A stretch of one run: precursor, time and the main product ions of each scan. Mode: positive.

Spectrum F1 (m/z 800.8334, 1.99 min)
mz 280.0980 intens 100 | mz 281.1006 intens 7 | mz 283.1061 intens 17 | mz 345.0758 intens 8 | mz 363.0871 intens 5 |
mz 410.1555 intens 7 | mz 540.2134 intens 21 | mz 540.7142 intens 12

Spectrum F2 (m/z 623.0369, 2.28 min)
mz 331.9543 intens 26 | mz 351.9608 intens 17 | mz 393.9699 intens 32 | mz 413.9784 intens 35 | mz 455.9866 intens 29 |
mz 475.9935 intens 27 | mz 477.9903 intens 36 | mz 540.0051 intens 81 | mz 558.0159 intens 31 | mz 623.0313 intens 100

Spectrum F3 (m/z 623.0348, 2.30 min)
mz 331.9543 intens 32 | mz 351.9588 intens 27 | mz 393.9713 intens 38 | mz 413.9775 intens 28 | mz 415.9713 intens 25 |
mz 455.9873 intens 42 | mz 475.9928 intens 42 | mz 477.9907 intens 71 | mz 540.0069 intens 100 | mz 558.0192 intens 28 |
mz 623.0317 intens 100

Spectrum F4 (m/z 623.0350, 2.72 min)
mz 125.9918 intens 17 | mz 269.9399 intens 21 | mz 331.9544 intens 30 | mz 393.9711 intens 45 | mz 413.9780 intens 28 |
mz 455.9876 intens 26 | mz 475.9932 intens 22 | mz 477.9911 intens 47 | mz 540.0055 intens 88 | mz 558.0180 intens 32 |
mz 623.0316 intens 100

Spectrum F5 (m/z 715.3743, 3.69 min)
mz 84.9601 intens 4 | mz 249.0914 intens 5 | mz 267.1016 intens 7 | mz 295.0971 intens 100 | mz 296.0983 intens 13 |
mz 313.1075 intens 98 | mz 314.1115 intens 17 | mz 331.1182 intens 54 | mz 332.1223 intens 8 | mz 505.2329 intens 62 |
mz 506.2357 intens 17 | mz 507.2387 intens 4 | mz 523.2448 intens 24 | mz 524.2471 intens 8

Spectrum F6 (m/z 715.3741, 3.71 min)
mz 84.9605 intens 5 | mz 249.0918 intens 7 | mz 267.1016 intens 5 | mz 285.1140 intens 4 | mz 295.0972 intens 84 |
mz 296.0998 intens 15 | mz 313.1080 intens 100 | mz 314.1101 intens 13 | mz 331.1187 intens 50 | mz 332.1227 intens 8 |
mz 505.2339 intens 64 | mz 506.2360 intens 17 | mz 523.2445 intens 23 | mz 524.2464 intens 7

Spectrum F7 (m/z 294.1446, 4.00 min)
mz 84.9607 intens 21 | mz 249.0943 intens 6 | mz 294.1434 intens 100

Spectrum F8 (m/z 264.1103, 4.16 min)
mz 219.0925 intens 53 | mz 220.0974 intens 12 | mz 247.0871 intens 10 | mz 248.0903 intens 4 | mz 262.0975 intens 13 |
mz 264.1136 intens 100

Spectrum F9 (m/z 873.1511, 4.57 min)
mz 290.0639 intens 3 | mz 375.1165 intens 9 | mz 411.0937 intens 4 | mz 447.0696 intens 100 | mz 448.0732 intens 17 |
mz 449.0674 intens 56 | mz 450.0689 intens 7 | mz 451.0637 intens 6

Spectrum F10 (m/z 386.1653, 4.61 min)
mz 70.0660 intens 3 | mz 120.0817 intens 10 | mz 154.0760 intens 4 | mz 160.0540 intens 4 | mz 201.1398 intens 4 |
mz 217.1340 intens 4 | mz 228.0838 intens 4 | mz 235.0106 intens 6 | mz 245.1294 intens 9 | mz 246.1313 intens 4 |
mz 264.1028 intens 100 | mz 265.1042 intens 5 | mz 283.0766 intens 22 | mz 284.0772 intens 4 | mz 301.0887 intens 17 |
mz 302.0907 intens 4 | mz 319.0983 intens 9

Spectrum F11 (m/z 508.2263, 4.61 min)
mz 264.1027 intens 32 | mz 265.1052 intens 2 | mz 267.1111 intens 100 | mz 268.1147 intens 4 | mz 386.1625 intens 3

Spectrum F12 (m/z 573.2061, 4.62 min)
mz 283.0753 intens 82 | mz 284.0796 intens 12 | mz 301.0858 intens 66 | mz 302.0892 intens 8 | mz 319.0987 intens 31 |
mz 320.1000 intens 5 | mz 329.0811 intens 100 | mz 330.0845 intens 16 | mz 347.0913 intens 32 | mz 527.1957 intens 7

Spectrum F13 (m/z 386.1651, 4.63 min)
mz 70.0660 intens 3 | mz 91.0554 intens 2 | mz 120.0819 intens 7 | mz 138.0560 intens 3 | mz 151.0474 intens 3 |
mz 154.0750 intens 3 | mz 160.0540 intens 4 | mz 201.1396 intens 4 | mz 217.1346 intens 4 | mz 245.1288 intens 8 |
mz 264.1031 intens 100 | mz 265.1048 intens 3 | mz 283.0763 intens 19 | mz 284.0780 intens 2 | mz 301.0871 intens 15 |
mz 302.0905 intens 2 | mz 319.0972 intens 7

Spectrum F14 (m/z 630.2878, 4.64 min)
mz 245.1290 intens 3 | mz 264.1026 intens 100 | mz 265.1053 intens 7 | mz 267.1111 intens 5 | mz 386.1629 intens 26 |
mz 386.6637 intens 12 | mz 387.0496 intens 10 | mz 387.1646 intens 3 | mz 508.2230 intens 2

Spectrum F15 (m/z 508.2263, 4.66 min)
mz 245.1288 intens 2 | mz 264.1029 intens 29 | mz 265.1045 intens 2 | mz 267.1111 intens 100 | mz 268.1136 intens 3 |
mz 386.1625 intens 3

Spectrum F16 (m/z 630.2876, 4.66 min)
mz 245.1279 intens 4 | mz 264.1031 intens 100 | mz 265.1068 intens 7 | mz 267.1105 intens 13 | mz 386.1618 intens 20 |
mz 386.6638 intens 10 | mz 387.0489 intens 29 | mz 388.0511 intens 4 | mz 389.0501 intens 8

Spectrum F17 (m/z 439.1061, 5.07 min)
mz 100.0765 intens 95 | mz 101.0795 intens 6 | mz 104.0272 intens 15 | mz 128.0712 intens 52 | mz 155.0348 intens 6 |
mz 196.0956 intens 5 | mz 276.0197 intens 8 | mz 294.0302 intens 27 | mz 296.0274 intens 10 | mz 312.0408 intens 100 |
mz 313.0455 intens 13 | mz 314.0372 intens 39 | mz 397.0919 intens 6 | mz 421.0920 intens 17 | mz 439.1044 intens 26

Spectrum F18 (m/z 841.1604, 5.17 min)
mz 179.0328 intens 3 | mz 203.0800 intens 3 | mz 239.0556 intens 2 | mz 274.0694 intens 3 | mz 359.1220 intens 20 |
mz 360.1266 intens 3 | mz 373.1186 intens 2 | mz 395.0993 intens 10 | mz 397.0954 intens 3 | mz 431.0746 intens 100 |
mz 432.0784 intens 20 | mz 433.0725 intens 62 | mz 434.0758 intens 11 | mz 435.0704 intens 6

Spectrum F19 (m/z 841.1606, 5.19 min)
mz 239.0567 intens 3 | mz 274.0682 intens 4 | mz 359.1220 intens 20 | mz 360.1237 intens 4 | mz 373.1183 intens 2 |
mz 395.0983 intens 10 | mz 396.1029 intens 2 | mz 397.0942 intens 3 | mz 431.0747 intens 100 | mz 432.0789 intens 19 |
mz 433.0723 intens 59 | mz 434.0746 intens 10 | mz 435.0720 intens 6

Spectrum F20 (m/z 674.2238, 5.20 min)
mz 266.1368 intens 100 | mz 267.1403 intens 12 | mz 359.1223 intens 13 | mz 395.0982 intens 4 | mz 431.0750 intens 35 |
mz 432.0774 intens 6 | mz 433.0711 intens 16

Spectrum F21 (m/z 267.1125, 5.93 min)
mz 128.0491 intens 5 | mz 247.0869 intens 100 | mz 248.0902 intens 32 | mz 265.0974 intens 28

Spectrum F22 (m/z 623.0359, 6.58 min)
mz 393.9713 intens 56 | mz 413.9766 intens 29 | mz 475.9922 intens 43 | mz 477.9910 intens 62 | mz 540.0093 intens 85 |
mz 623.0310 intens 100

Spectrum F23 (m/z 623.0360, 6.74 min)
mz 331.9517 intens 32 | mz 393.9731 intens 35 | mz 413.9788 intens 35 | mz 475.9942 intens 30 | mz 477.9893 intens 38 |
mz 540.0068 intens 80 | mz 623.0336 intens 100

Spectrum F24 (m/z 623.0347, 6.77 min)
mz 413.9755 intens 32 | mz 475.9974 intens 42 | mz 477.9949 intens 43 | mz 540.0038 intens 83 | mz 558.0163 intens 33 |
mz 623.0302 intens 100

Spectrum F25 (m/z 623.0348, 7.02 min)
mz 331.9547 intens 19 | mz 393.9717 intens 28 | mz 455.9882 intens 30 | mz 475.9945 intens 25 | mz 477.9896 intens 40 |
mz 540.0056 intens 61 | mz 623.0307 intens 100

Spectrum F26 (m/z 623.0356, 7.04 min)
mz 393.9737 intens 37 | mz 415.9709 intens 24 | mz 477.9895 intens 28 | mz 540.0067 intens 65 | mz 623.0317 intens 100

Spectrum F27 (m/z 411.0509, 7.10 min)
mz 117.0572 intens 10 | mz 140.9743 intens 8 | mz 151.0189 intens 52 | mz 152.0257 intens 28 | mz 153.0167 intens 9 |
mz 154.0232 intens 6 | mz 173.9863 intens 3 | mz 174.9715 intens 10 | mz 176.9506 intens 51 | mz 178.9478 intens 27 |
mz 185.9870 intens 4 | mz 186.9952 intens 90 | mz 188.0005 intens 14 | mz 188.9929 intens 41 | mz 293.0009 intens 5 |
mz 328.9769 intens 11 | mz 330.9736 intens 8 | mz 350.9163 intens 6 | mz 352.9107 intens 9 | mz 363.9462 intens 81 |
mz 364.9492 intens 13 | mz 365.9436 intens 100 | mz 366.9468 intens 13 | mz 367.9401 intens 17 | mz 411.0477 intens 64

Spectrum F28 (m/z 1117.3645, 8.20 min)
mz 570.1724 intens 100 | mz 571.1755 intens 25 | mz 572.1710 intens 13 | mz 573.1700 intens 2 | mz 1117.3563 intens 5

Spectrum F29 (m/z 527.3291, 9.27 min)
mz 256.1698 intens 100 | mz 257.1732 intens 18 | mz 272.1648 intens 60 | mz 273.1683 intens 10

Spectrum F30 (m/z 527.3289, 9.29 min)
mz 256.1696 intens 100 | mz 257.1730 intens 17 | mz 272.1645 intens 58 | mz 273.1678 intens 10

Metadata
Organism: Burkholderia
Acquired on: impact
Preparation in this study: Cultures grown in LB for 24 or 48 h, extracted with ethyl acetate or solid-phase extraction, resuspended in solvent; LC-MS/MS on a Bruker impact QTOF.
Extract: ethyl acetate
Strain: Burkholderia multivorans CF-1
Medium: LB
Time: 48 h
Dataset: Burkholderia trimethoprim LB
Accession: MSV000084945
